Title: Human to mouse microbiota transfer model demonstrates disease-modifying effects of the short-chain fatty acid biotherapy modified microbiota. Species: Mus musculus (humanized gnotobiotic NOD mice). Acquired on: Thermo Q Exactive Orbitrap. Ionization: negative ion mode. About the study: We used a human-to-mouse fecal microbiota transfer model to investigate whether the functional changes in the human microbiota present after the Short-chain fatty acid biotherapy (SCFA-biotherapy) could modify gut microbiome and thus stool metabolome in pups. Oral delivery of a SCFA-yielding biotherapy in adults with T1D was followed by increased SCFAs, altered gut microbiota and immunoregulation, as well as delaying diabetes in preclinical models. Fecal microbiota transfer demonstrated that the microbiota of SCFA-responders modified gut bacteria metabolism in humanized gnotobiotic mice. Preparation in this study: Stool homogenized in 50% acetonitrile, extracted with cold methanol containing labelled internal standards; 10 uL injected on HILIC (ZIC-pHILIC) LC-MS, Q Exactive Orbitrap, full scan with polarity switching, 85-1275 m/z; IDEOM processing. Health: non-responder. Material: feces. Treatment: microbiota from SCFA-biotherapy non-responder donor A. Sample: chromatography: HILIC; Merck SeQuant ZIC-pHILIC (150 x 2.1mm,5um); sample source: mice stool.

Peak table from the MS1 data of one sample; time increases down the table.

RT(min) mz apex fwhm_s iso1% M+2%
16.68 353.0720 1.3e6 28 13 -
16.68 216.9156 1.1e6 51 - -
16.68 389.1669 4.2e5 15 - -
16.70 220.8870 2.3e6 63 - -
16.70 115.0036 1.9e6 15 - -
16.70 172.9255 2.5e5 43 - -
16.71 118.9575 1.8e6 71 - -
16.71 254.8612 6.3e5 55 - -
16.71 177.9312 3.6e5 48 - -
16.73 172.9169 1.8e6 81 - -
16.73 336.8182 7.5e5 38 - -
16.73 141.9735 5.0e5 55 - -
16.73 280.0126 4.1e5 14 - -
16.73 285.0857 3.6e5 21 - -
16.74 154.9153 1.8e6 51 - -
16.74 200.9417 7.8e5 91 - -
16.74 298.8614 7.7e5 41 - -
16.76 374.7726 2.6e5 33 - -
16.77 229.0462 3.8e5 17 - -
16.79 247.1297 1.5e6 26 11 -
16.79 389.1585 6.0e5 9 - -
16.79 351.0386 4.1e5 32 - -
16.80 451.3284 1.2e6 95 - -
16.80 227.0196 3.2e5 17 - -
16.80 398.8170 3.0e5 38 - -
16.80 579.0723 2.9e5 30 - -
16.80 715.4716 2.5e5 125 - -
16.82 541.1167 9.7e5 37 23 15
16.82 140.9786 2.6e5 73 - -
16.83 193.0351 9.3e5 38 - -
16.83 273.0615 7.9e5 17 16 -
16.83 239.1014 2.4e5 11 - -
16.83 116.9507 2.3e5 24 - -
16.85 255.0750 1.3e6 14 13 -
16.85 452.3315 3.4e5 86 - -
16.85 425.1296 2.6e5 28 - -
16.87 345.2141 3.7e5 16 - -
16.87 145.0141 2.9e5 17 - -
16.88 503.1612 2.4e6 44 22 -
16.88 245.1253 2.4e6 15 10 -
16.88 230.1256 6.1e5 17 - -
16.88 238.8872 2.9e5 85 - -
16.88 443.1403 2.8e5 28 - -
16.88 525.1433 2.4e5 35 - -
16.90 487.3052 1.5e6 186 30 34
16.90 279.0176 7.1e5 17 - -
16.90 713.4731 5.7e5 134 - -
16.90 283.0813 4.6e5 15 - -
16.90 194.9967 2.9e5 15 - -
16.94 287.0527 3.8e5 19 - -
16.94 714.4760 2.5e5 133 - -
16.96 306.1126 5.3e5 15 - -
16.96 677.4959 4.2e5 83 46 -
16.96 446.1887 3.8e5 19 22 -
16.96 394.1837 3.2e5 25 - -
16.96 95.9801 2.4e5 295 - -
16.99 544.1875 3.9e5 30 - -
16.99 739.4970 3.2e5 109 - -
16.99 345.0270 2.9e5 16 - -
17.00 307.0715 1.7e6 16 13 5
17.00 289.1519 8.0e5 14 13 -
17.00 241.0022 4.2e5 14 - -
17.00 217.0352 3.5e5 21 - -
17.00 418.1822 2.8e5 13 - -
17.02 277.1402 6.3e5 22 14 -
17.02 455.1886 2.8e5 25 - -
17.02 433.1850 2.7e5 11 - -
17.03 433.1911 2.3e5 9 - -
17.06 393.0582 6.2e5 13 15 -
17.06 513.3286 5.8e5 117 - -
17.06 357.1008 3.3e5 15 - -
17.06 397.2088 2.6e5 15 - -
17.08 233.1140 5.1e5 14 - -
17.08 377.0855 3.0e5 14 - -
17.09 339.1289 8.4e5 16 - -
17.11 450.2089 1.8e6 19 - -
17.11 263.1146 1.0e6 20 - -
17.11 635.2033 6.0e5 59 34 -
17.11 703.1691 5.4e5 38 29 -
17.13 515.1245 3.5e5 30 - -
17.13 605.1921 2.7e5 24 29 -
17.13 488.1646 2.3e5 17 - -
17.14 389.1674 8.4e5 24 - -
17.14 335.1578 3.0e5 20 - -
17.17 797.2558 6.8e5 33 - -
17.17 419.1773 3.4e5 25 - -
17.19 291.1560 9.0e5 15 - -
17.19 388.1835 2.3e5 44 - -
17.20 666.2174 9.3e5 34 27 8
17.22 322.0776 7.6e5 17 - -
17.22 400.1469 3.3e5 16 - -
17.25 191.0196 3.6e5 17 - -
17.25 438.1252 2.6e5 26 - -
17.26 325.1073 3.6e5 15 - -
17.28 451.1910 1.1e6 39 27 6
17.28 798.2596 2.6e5 34 - -
17.31 289.0926 2.3e6 25 14 2
17.31 239.0560 6.6e5 17 - -
17.32 380.0767 2.9e5 17 - -
17.35 345.1076 7.2e5 21 - -
17.37 423.1984 2.5e5 17 - -
17.37 480.2031 2.3e5 17 - -
17.40 289.1400 3.9e5 30 - -
17.40 276.1200 3.5e5 15 - -
17.40 309.1560 2.3e5 21 - -
17.42 827.2667 1.8e6 30 34 -
17.42 323.1456 2.3e5 29 16 -
17.43 959.3092 5.5e5 31 41 16
17.43 359.1195 5.5e5 54 - -
17.43 351.0977 4.5e5 17 - -
17.43 275.1362 4.1e5 14 - -
17.43 398.1925 3.5e5 16 31 -
17.43 226.0355 3.2e5 14 - -
17.43 411.1072 2.9e5 15 - -
17.45 251.1399 3.4e5 21 17 -
17.45 1121.3606 3.2e5 25 42 20
17.48 381.1081 2.6e6 18 14 -
17.48 420.1554 1.5e6 28 17 -
17.48 297.1202 2.4e5 23 - -
17.49 329.1332 4.3e5 20 - -
17.49 96.9599 2.4e5 51 - -
17.51 190.0505 4.0e5 17 - -
17.55 278.0451 2.7e5 15 - -
17.55 424.1959 2.6e5 18 - -
17.57 989.3195 1.1e6 29 40 15
17.57 299.1359 7.1e5 19 14 -
17.59 402.1990 2.5e5 25 - -
17.60 95.9856 6.2e5 13 - -
17.60 740.4939 4.3e5 176 - -
17.62 198.0406 2.4e5 27 - -
17.65 1151.3716 4.3e5 29 61 22
17.65 456.1357 2.6e5 18 20 -
17.66 241.0595 4.2e5 14 - -
17.68 436.1935 3.3e5 18 22 -
17.69 319.1621 1.4e6 14 13 3
17.71 225.0855 6.0e5 13 9 -
17.72 233.1141 2.4e6 15 11 2
17.72 166.9836 2.3e5 125 - -
17.74 213.0073 4.8e5 19 - -
17.76 251.0229 2.3e5 16 - -
17.77 295.0491 5.8e5 18 16 -
17.77 333.1414 2.3e5 17 16 -
17.82 241.0119 9.3e5 12 8 -
17.82 389.1674 4.0e5 21 - -
17.86 377.1675 4.5e5 18 18 -
17.94 379.0926 7.5e5 17 - -
17.99 349.1612 2.7e5 41 21 -
18.01 178.9655 4.3e5 14 - -
18.02 152.9862 5.2e5 13 - -
18.05 379.1718 2.9e5 16 18 -
18.12 380.0764 5.5e5 19 - -
18.13 479.1990 1.9e6 27 22 -
18.15 189.0880 6.7e5 15 8 -
18.16 225.0074 9.4e5 14 6 4
18.16 96.9696 5.4e5 56 - -
18.18 96.9600 8.3e5 15 - -
18.19 243.0179 6.9e5 18 7 5
18.19 469.2033 2.4e5 25 - -
18.26 381.1082 1.1e6 17 17 5
18.27 244.1665 1.1e6 31 14 -
18.27 357.1397 2.7e5 22 - -
18.35 168.9811 5.2e5 13 - -
18.35 96.9696 4.7e5 6 - -
18.38 217.9763 3.2e5 17 - -
18.38 409.2201 2.4e5 15 - -
18.40 241.0023 4.1e5 21 9 -
18.41 96.9696 4.7e5 4 - -
18.43 253.0022 4.4e5 16 12 -
18.45 172.9578 3.1e5 56 - -
18.67 96.9695 5.4e5 20 - -
18.68 173.0090 5.0e5 16 - -
18.70 279.0178 8.3e5 15 11 4
18.71 220.9761 2.6e5 24 - -
18.73 182.9967 5.2e5 14 - -
18.74 158.9344 3.9e5 37 - -
18.76 301.0230 2.8e5 13 9 12
18.78 285.0283 7.7e5 13 6 7
18.78 152.9175 6.9e5 27 - -
18.78 98.9558 5.2e5 22 - -
18.78 175.0246 2.5e5 14 - -
18.79 194.9273 8.2e5 12 - -
18.79 136.9399 3.2e5 25 - -
18.81 216.9091 5.7e5 16 - -
18.81 88.9879 5.0e5 13 - -
18.81 234.9916 2.3e5 13 - -
18.82 118.9419 1.9e6 27 - -
18.84 264.0181 3.0e5 17 - -
18.84 192.9100 2.4e5 37 - -
19.01 96.9696 5.6e5 31 - -
19.07 160.9525 4.0e5 11 - -
19.10 349.1613 1.1e6 21 17 -
19.15 515.3273 3.7e5 156 - -
19.21 381.1081 8.9e5 18 15 6
19.28 210.9917 8.6e5 13 7 5
19.31 489.3026 3.3e5 164 30 -
19.32 261.0073 4.9e5 22 14 -
19.50 317.1465 5.9e5 20 - -
19.50 96.9696 5.1e5 15 - -
19.50 254.0128 4.2e5 18 15 5
19.59 514.3242 1.3e6 156 - -
